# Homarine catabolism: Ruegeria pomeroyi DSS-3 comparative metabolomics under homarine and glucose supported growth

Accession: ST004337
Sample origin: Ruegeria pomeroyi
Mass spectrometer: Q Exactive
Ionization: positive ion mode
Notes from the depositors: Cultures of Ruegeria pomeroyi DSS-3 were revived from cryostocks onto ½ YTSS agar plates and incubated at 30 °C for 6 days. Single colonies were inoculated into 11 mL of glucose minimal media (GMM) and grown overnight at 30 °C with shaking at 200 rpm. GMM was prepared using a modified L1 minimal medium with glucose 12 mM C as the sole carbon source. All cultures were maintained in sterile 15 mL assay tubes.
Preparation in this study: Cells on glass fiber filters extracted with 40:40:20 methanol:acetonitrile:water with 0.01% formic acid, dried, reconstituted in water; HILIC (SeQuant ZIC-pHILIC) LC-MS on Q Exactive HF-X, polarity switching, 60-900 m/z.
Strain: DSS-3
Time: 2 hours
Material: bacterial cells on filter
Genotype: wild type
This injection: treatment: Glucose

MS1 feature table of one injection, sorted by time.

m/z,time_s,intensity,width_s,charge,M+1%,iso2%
197.0086,817,8.5e4,82,-,-,-
140.0373,817,2.2e4,8,-,-,-
243.0266,817,1.5e4,13,-,-,-
199.0416,818,3.9e4,66,-,-,-
283.0191,818,2.2e4,13,-,-,-
136.9710,818,2.0e4,66,-,-,-
95.0190,819,1.6e4,106,-,-,-
182.0316,820,3.7e4,61,-,-,-
87.0923,820,3.4e4,7,-,-,-
98.9847,820,2.5e4,66,-,-,-
100.0874,820,1.7e4,14,-,-,-
117.1026,820,1.6e4,13,-,-,-
95.0497,821,2.3e4,50,-,-,-
570.9993,822,7.3e4,21,1,33,21
155.9819,822,2.6e4,47,-,-,-
96.9578,822,1.8e4,50,-,-,-
551.9543,822,1.7e4,14,-,-,-
589.0097,824,1.6e4,7,-,-,-
239.0215,824,1.5e4,54,-,-,-
529.9725,825,4.7e4,19,1,36,-
263.0875,825,2.1e4,14,-,-,-
203.0065,826,2.9e4,19,-,-,-
508.0034,826,2.9e4,22,-,-,-
60.0673,826,2.5e4,7,-,-,-
744.0831,827,3.9e4,17,1,23,-
140.0373,827,2.6e4,6,-,-,-
357.9176,827,2.0e4,12,-,-,-
379.8991,828,2.2e4,9,-,-,-
223.9451,829,4.5e4,12,-,-,-
282.9696,829,3.0e4,10,1,28,-
60.0673,829,2.2e4,4,-,-,-
240.9570,829,2.1e4,6,-,-,-
266.0057,829,1.8e4,12,-,-,-
242.9897,829,1.7e4,13,-,-,-
224.9791,830,1.4e5,12,1,13,-
147.0765,830,3.2e4,67,-,-,-
158.9126,830,2.3e4,14,-,-,-
284.0036,830,1.9e4,13,-,-,-
348.9673,830,1.7e4,13,-,-,-
322.9465,831,5.4e4,13,1,17,29
308.0913,831,4.6e4,14,-,-,-
164.9206,831,4.0e4,12,-,-,-
340.0809,831,3.5e4,12,-,-,-
262.8879,831,3.3e4,12,-,-,-
270.1483,831,3.1e4,9,-,-,-
352.2596,831,2.3e4,20,-,-,-
149.0639,831,2.0e4,9,-,-,-
303.9019,831,1.8e4,10,-,-,-
278.8619,831,1.8e4,10,-,-,-
120.0658,831,1.5e4,11,-,-,-
142.9386,832,9.5e4,14,-,-,-
183.9652,832,3.2e4,15,-,-,-
106.0530,832,2.4e4,36,-,-,-
290.0981,832,2.0e4,12,-,-,-
281.9201,832,1.9e4,11,-,-,-
256.1657,832,1.9e4,14,-,-,-
338.9236,832,1.8e4,13,-,-,-
401.8692,833,2.4e4,9,-,-,-
220.9159,833,2.2e4,13,-,-,-
226.9764,833,1.9e4,15,-,-,-
475.8370,834,2.0e4,11,-,-,-
420.9010,834,1.9e4,9,-,-,-
256.2636,835,3.0e4,87,-,-,-
256.2272,835,1.8e4,22,-,-,-
171.0765,835,1.5e4,20,-,-,-
257.9325,836,2.5e4,13,-,-,-
472.8781,836,1.7e4,10,-,-,-
384.9342,836,1.5e4,11,-,-,-
396.9140,837,5.5e4,12,-,-,-
141.0005,837,4.7e4,30,-,-,-
234.1854,837,1.9e4,91,-,-,-
422.0361,837,1.7e4,16,-,-,-
428.9092,837,1.5e4,7,-,-,-
277.1993,838,7.7e4,398,-,-,-
126.0415,838,1.9e4,62,-,-,-
543.9035,838,1.7e4,12,-,-,-
486.8575,838,1.6e4,10,-,-,-
215.0810,839,1.2e5,11,-,-,-
60.0673,839,2.3e4,9,-,-,-
180.1019,839,1.6e4,56,-,-,-
167.1068,839,1.6e4,107,-,-,-
307.0832,840,1.0e5,16,2,27,-
191.1027,840,7.9e4,12,-,-,-
259.0922,840,5.4e4,11,-,-,-
244.1909,840,2.3e4,34,-,-,-
176.9616,840,2.1e4,12,-,-,-
128.0708,840,2.1e4,30,-,-,-
243.2069,840,1.7e4,44,-,-,-
355.3684,840,1.6e4,169,-,-,-
674.0738,841,4.3e4,14,1,39,46
673.0723,841,2.5e4,10,-,-,-
700.8686,841,2.3e4,10,-,-,-
60.0671,842,3.1e4,4,-,-,-
130.9667,842,1.6e4,8,-,-,-
114.0553,842,1.5e4,16,-,-,-
95.0245,844,9.5e4,25,-,-,-
177.0452,844,3.0e4,9,-,-,-
160.0185,844,1.7e4,4,-,-,-
767.0468,845,5.6e4,12,1,37,65
114.5586,845,5.1e4,20,-,-,-
278.0119,845,2.9e4,17,-,-,-
95.0496,845,2.4e4,9,-,-,-
325.9992,845,2.2e4,14,-,-,-
556.1380,845,1.9e4,20,-,-,-
61.0616,845,1.8e4,26,-,-,-
61.0422,845,1.7e4,16,-,-,-
147.9839,845,1.5e4,13,-,-,-
711.1271,845,1.5e5,10,1,27,18
262.0343,845,1.3e5,16,1,15,25
138.0914,845,7.1e4,53,-,-,-
179.0098,845,6.7e4,13,-,-,-
319.9877,845,6.1e4,14,-,-,-
407.9361,845,5.3e4,11,-,-,-
60.0673,845,3.1e4,7,-,-,-
865.0125,845,1.7e4,11,-,-,-
232.9910,847,1.0e5,10,-,-,-
481.9039,847,7.8e4,10,-,-,-
134.0273,847,6.1e4,11,-,-,-
810.9082,847,5.7e4,10,-,-,-
712.9525,847,3.9e4,15,-,-,-
210.0585,847,3.4e4,37,-,-,-
123.0807,847,2.6e4,70,-,-,-
367.9585,847,2.6e4,12,-,-,-
596.9969,847,2.5e4,8,-,-,-
293.9911,847,2.5e4,12,-,-,-
99.0446,847,1.7e4,39,-,-,-
153.0739,847,1.7e4,82,-,-,-
535.5068,847,1.6e4,8,-,-,-
483.8997,847,1.6e4,8,-,-,-
191.1642,847,1.5e4,17,-,-,-
695.9139,847,1.3e5,10,1,20,49
460.9826,847,1.3e5,7,-,-,-
218.9748,847,1.2e5,17,-,-,-
366.9096,847,9.0e4,10,-,-,-
367.9712,847,8.6e4,10,-,-,-
249.0201,847,8.5e4,9,-,-,-
294.9751,847,8.4e4,14,1,22,23
482.9655,847,7.1e4,9,-,-,-
345.9888,847,5.8e4,7,-,-,-
364.0137,847,5.3e4,8,-,-,-
577.9733,847,4.4e4,8,-,-,-
596.8977,847,4.0e4,10,-,-,-
690.9711,847,3.7e4,7,-,-,-
812.9047,847,3.0e4,10,-,-,-
827.9460,847,2.7e4,7,-,-,-
711.9914,847,2.6e4,8,-,-,-
268.9511,847,2.1e4,8,-,-,-
336.3262,847,2.0e4,24,-,-,-
211.1694,847,1.9e4,47,-,-,-
310.9526,847,1.9e4,11,-,-,-
823.4916,847,1.9e4,7,-,-,-
448.8991,847,1.8e4,6,-,-,-
144.1384,847,1.7e4,38,-,-,-
469.9195,847,1.5e4,7,-,-,-
93.0744,847,1.5e4,28,-,-,-
580.9198,848,1.7e5,10,1,22,37
221.0078,848,1.7e5,18,1,15,-
350.9319,848,1.3e5,10,1,20,31
292.9420,848,1.2e5,12,-,-,-
333.9686,848,9.7e4,13,-,-,-
116.0015,848,8.0e4,10,-,-,-
597.9590,848,7.6e4,10,-,-,-
204.9947,848,7.6e4,17,-,-,-
235.9507,848,4.9e4,13,-,-,-
141.0004,848,4.4e4,8,-,-,-
765.4947,848,4.3e4,11,1,79,-
462.9784,848,3.6e4,6,-,-,-
880.4885,848,3.4e4,12,-,-,-
881.4862,848,3.2e4,11,1,67,-
254.9730,848,2.6e4,10,-,-,-
239.0182,848,2.1e4,10,-,-,-
409.9691,848,2.0e4,14,-,-,-
440.9930,848,1.7e4,16,-,-,-
216.0955,848,1.6e4,7,-,-,-
772.0401,848,1.6e4,14,-,-,-
135.1017,848,1.5e4,105,-,-,-
210.1853,848,1.5e4,8,-,-,-
134.0248,849,5.9e4,10,-,-,-
318.9922,849,4.8e4,13,-,-,-
153.9571,849,3.9e4,11,-,-,-
368.9425,849,3.9e4,11,-,-,-
336.0017,849,3.8e4,12,-,-,-
236.9854,849,3.7e4,16,-,-,-
650.5012,849,2.8e4,10,-,-,-
232.9989,849,2.4e4,8,-,-,-
211.0052,849,2.3e4,14,-,-,-
826.9850,849,2.1e4,6,-,-,-
670.9810,849,1.8e4,11,-,-,-
187.0004,849,1.7e4,26,-,-,-
101.0602,849,1.5e4,44,-,-,-
339.3454,850,6.3e4,255,1,16,-
711.8910,850,2.5e4,12,-,-,-
231.9937,850,2.1e4,10,-,-,-
98.0606,850,1.5e4,104,-,-,-
115.1233,851,3.6e4,86,-,-,-
223.0051,851,3.4e4,14,-,-,-
167.1068,851,1.7e4,48,-,-,-
353.9976,852,2.6e4,11,-,-,-
142.1228,852,2.1e4,42,-,-,-
161.9709,852,2.1e4,22,-,-,-
250.9879,855,4.9e4,49,-,-,-
304.1615,855,3.5e4,14,-,-,-
276.1555,855,2.3e4,13,-,-,-
141.0005,856,5.2e4,22,-,-,-
248.0765,857,1.1e5,10,1,10,-
94.5459,857,4.7e4,23,-,-,-
278.0871,858,3.0e4,10,-,-,-
95.0496,858,2.1e4,11,-,-,-
230.0657,858,1.5e4,12,-,-,-
297.0569,859,7.1e4,14,1,19,14
240.1425,859,2.3e4,61,-,-,-
176.9616,859,2.1e4,15,-,-,-
585.8755,859,2.0e4,7,-,-,-
700.8681,859,1.9e4,11,-,-,-
815.8620,859,1.6e4,4,-,-,-
215.0810,860,1.2e5,8,-,-,-
470.8818,860,5.6e4,7,-,-,-
396.9140,860,5.3e4,7,1,17,25
404.0254,860,1.9e4,16,-,-,-
401.8692,861,2.6e4,9,-,-,-
256.0303,861,1.9e4,16,-,-,-
543.9029,861,1.5e4,12,-,-,-
142.9386,862,9.2e4,23,-,-,-
322.9466,862,5.3e4,15,1,20,22
262.8879,862,3.9e4,12,-,-,-
257.9325,862,2.7e4,11,-,-,-
60.0674,862,2.7e4,24,-,-,-
384.9341,862,2.0e4,13,-,-,-
475.8367,862,1.8e4,7,-,-,-
442.8833,862,1.5e4,7,-,-,-
420.9007,862,1.5e4,10,-,-,-
220.9160,863,2.0e4,28,-,-,-
281.9200,863,2.0e4,8,-,-,-
338.9239,863,1.9e4,19,-,-,-
270.1483,864,3.0e4,8,-,-,-
268.0485,864,2.2e4,9,-,-,-
303.9019,864,2.2e4,17,-,-,-
240.9570,865,2.5e4,22,-,-,-
158.9126,865,2.0e4,22,-,-,-
278.8619,865,1.7e4,11,-,-,-
183.9652,866,2.9e4,22,-,-,-
85.0767,867,6.5e4,4,-,-,-
103.0871,867,6.0e4,4,-,-,-
69.0455,867,5.6e4,4,-,-,-
156.9907,867,5.6e4,4,-,-,-
117.0662,867,4.4e4,7,-,-,-
89.0716,867,4.2e4,9,-,-,-
111.0920,867,3.6e4,5,-,-,-
117.1025,867,3.6e4,6,-,-,-
100.0874,867,3.0e4,6,-,-,-
115.0870,867,2.8e4,5,-,-,-
126.1028,867,2.7e4,5,-,-,-
99.0922,867,2.2e4,12,-,-,-
226.9764,867,2.1e4,31,-,-,-
129.1025,867,2.1e4,10,-,-,-
89.0352,867,1.9e4,21,-,-,-
356.0757,868,2.5e4,11,-,-,-
94.5474,868,2.4e4,18,-,-,-
284.0037,868,2.3e4,29,-,-,-
298.9469,868,1.9e4,65,-,-,-
379.8985,868,1.9e4,46,-,-,-
299.9812,868,1.7e4,34,-,-,-
224.9791,869,1.3e5,40,-,-,-
266.0058,870,2.0e4,47,-,-,-
94.5459,871,4.2e4,47,-,-,-
164.9206,871,4.0e4,44,-,-,-
348.9672,872,2.0e4,38,-,-,-
223.9451,873,5.7e4,46,-,-,-
141.0005,874,5.1e4,31,-,-,-
140.0368,874,1.5e4,13,-,-,-
95.0496,875,2.3e4,22,-,-,-
95.0245,876,8.4e4,303,-,-,-
242.9898,876,2.1e4,24,-,-,-
222.9112,876,1.5e4,46,-,-,-
282.9697,877,4.0e4,61,-,-,-
61.0421,877,1.7e4,10,-,-,-
284.9669,878,1.7e4,70,-,-,-
357.9177,879,1.5e4,53,-,-,-
125.0963,880,1.6e4,29,-,-,-
250.0510,880,1.5e4,49,-,-,-
140.0374,882,1.8e4,55,-,-,-
225.9800,883,1.7e4,36,-,-,-
261.1211,884,2.2e4,30,-,-,-
281.9359,886,1.5e4,32,-,-,-
60.0674,887,2.9e4,19,-,-,-
108.0578,887,1.7e4,16,-,-,-
112.0621,888,4.0e4,17,-,-,-
547.9717,888,2.1e4,20,-,-,-
200.0424,888,1.6e4,43,-,-,-
105.0428,889,6.0e4,12,-,-,-
316.1884,889,3.0e4,99,-,-,-
367.0941,889,2.7e4,112,-,-,-
306.0754,889,1.5e4,11,-,-,-
114.5587,892,4.9e4,57,-,-,-
179.0541,892,1.8e4,44,-,-,-
244.0330,892,1.7e4,28,-,-,-
162.9845,892,1.7e4,97,-,-,-
252.0457,892,1.6e4,37,-,-,-
96.0813,892,1.6e4,39,-,-,-
81.0454,893,7.0e4,283,-,-,-
191.1643,897,1.6e4,21,-,-,-
242.9994,898,1.7e4,123,-,-,-
144.1384,898,1.5e4,65,-,-,-
93.0453,900,2.1e4,117,-,-,-
160.0969,900,1.6e4,8,-,-,-
60.0582,903,1.6e5,11,-,-,-
244.0331,903,1.8e4,35,-,-,-
62.9825,904,4.4e4,276,-,-,-
101.0602,905,1.6e4,23,-,-,-
60.0674,908,2.5e4,10,-,-,-
60.0582,913,1.5e5,5,-,-,-
94.5462,913,3.7e4,14,-,-,-
505.9616,914,1.8e4,19,-,-,-
142.9482,914,2.0e4,111,-,-,-
234.0771,915,2.7e4,92,-,-,-
95.0497,915,2.5e4,26,-,-,-
97.0653,915,1.6e4,205,-,-,-
300.9764,917,4.4e4,155,-,-,-
279.1592,917,2.7e4,171,-,-,-
188.1283,917,1.6e4,35,-,-,-
250.1780,917,1.6e4,82,-,-,-
60.0673,917,2.4e4,7,-,-,-
94.5473,917,2.0e4,11,-,-,-
60.0582,918,1.6e5,6,-,-,-
94.5460,920,4.3e4,16,-,-,-
74.0608,921,7.0e4,91,-,-,-
95.0496,921,2.9e4,7,-,-,-
201.9728,921,2.4e4,71,-,-,-
170.0271,921,1.5e4,121,-,-,-
60.0582,922,1.5e5,5,-,-,-
60.0674,922,2.8e4,12,-,-,-
146.0932,922,1.9e4,35,-,-,-
299.9429,923,2.5e4,98,-,-,-
222.1126,923,2.1e4,56,-,-,-
405.9204,923,1.9e4,91,-,-,-
226.1802,924,2.8e4,96,-,-,-
107.0860,925,1.7e4,79,-,-,-
101.0602,925,1.5e4,12,-,-,-
100.0762,926,1.1e5,232,-,-,-
138.0914,926,6.4e4,81,-,-,-
95.0497,926,2.7e4,16,-,-,-
60.0582,927,1.5e5,5,-,-,-
164.1262,927,7.3e4,100,-,-,-
141.0005,927,6.3e4,60,-,-,-
96.0813,930,1.5e4,76,-,-,-
280.9840,932,2.7e4,64,-,-,-
199.1694,932,2.0e4,29,-,-,-
89.0352,932,1.7e4,14,-,-,-
203.0067,933,7.5e4,222,-,-,-
60.0673,933,2.8e4,6,-,-,-
136.9710,933,1.6e4,99,-,-,-
152.1070,933,1.5e4,11,-,-,-
60.0582,936,1.5e5,8,-,-,-
94.5461,937,3.7e4,13,-,-,-
233.1121,937,1.6e4,43,-,-,-
198.9497,939,2.0e4,21,-,-,-
750.2943,940,4.0e4,12,1,31,-
151.1119,940,1.6e4,27,-,-,-
149.1035,940,1.5e4,6,-,-,-
134.0935,940,2.1e4,72,-,-,-
119.0836,940,1.7e4,32,-,-,-
92.0712,947,1.8e4,93,-,-,-
94.5458,948,3.7e4,13,-,-,-
228.2323,948,1.7e4,104,-,-,-
223.9545,949,2.2e4,64,-,-,-
149.1032,950,1.8e4,10,-,-,-
61.0616,950,1.6e4,73,-,-,-
212.9861,950,1.5e4,35,-,-,-
218.2117,950,1.5e4,7,-,-,-
166.1390,951,2.9e4,77,-,-,-
193.1589,951,2.1e4,21,-,-,-
165.0305,951,1.5e4,46,-,-,-
278.9950,952,4.5e4,198,1,24,-
195.0653,952,1.5e4,12,-,-,-
98.0606,954,1.8e4,70,-,-,-
75.1005,955,7.7e4,63,-,-,-
144.9275,956,3.4e4,161,-,-,-
165.0638,956,2.9e4,205,-,-,-
111.0687,957,3.3e4,27,-,-,-
95.0496,957,2.8e4,18,-,-,-
256.2272,957,1.9e4,108,-,-,-
61.0422,958,2.0e4,101,-,-,-
244.0331,958,1.7e4,38,-,-,-
191.1279,959,1.7e4,18,-,-,-
88.0763,960,1.1e5,158,-,-,-
178.0580,960,1.7e4,95,-,-,-
230.2478,961,1.8e4,30,-,-,-
243.2069,961,1.6e4,20,-,-,-
122.9701,962,1.7e4,199,-,-,-
172.0969,962,1.7e4,215,-,-,-
302.9656,962,1.5e4,91,-,-,-
138.0914,963,7.4e4,420,-,-,-
150.1127,963,2.5e4,81,-,-,-
311.9664,963,1.6e4,62,-,-,-
128.9537,964,9.3e4,261,-,-,-
95.0496,964,3.1e4,12,-,-,-
420.3319,964,1.7e4,160,-,-,-
105.0451,966,2.0e4,17,-,-,-
101.0256,966,1.5e4,87,-,-,-
260.9975,967,1.6e4,81,-,-,-
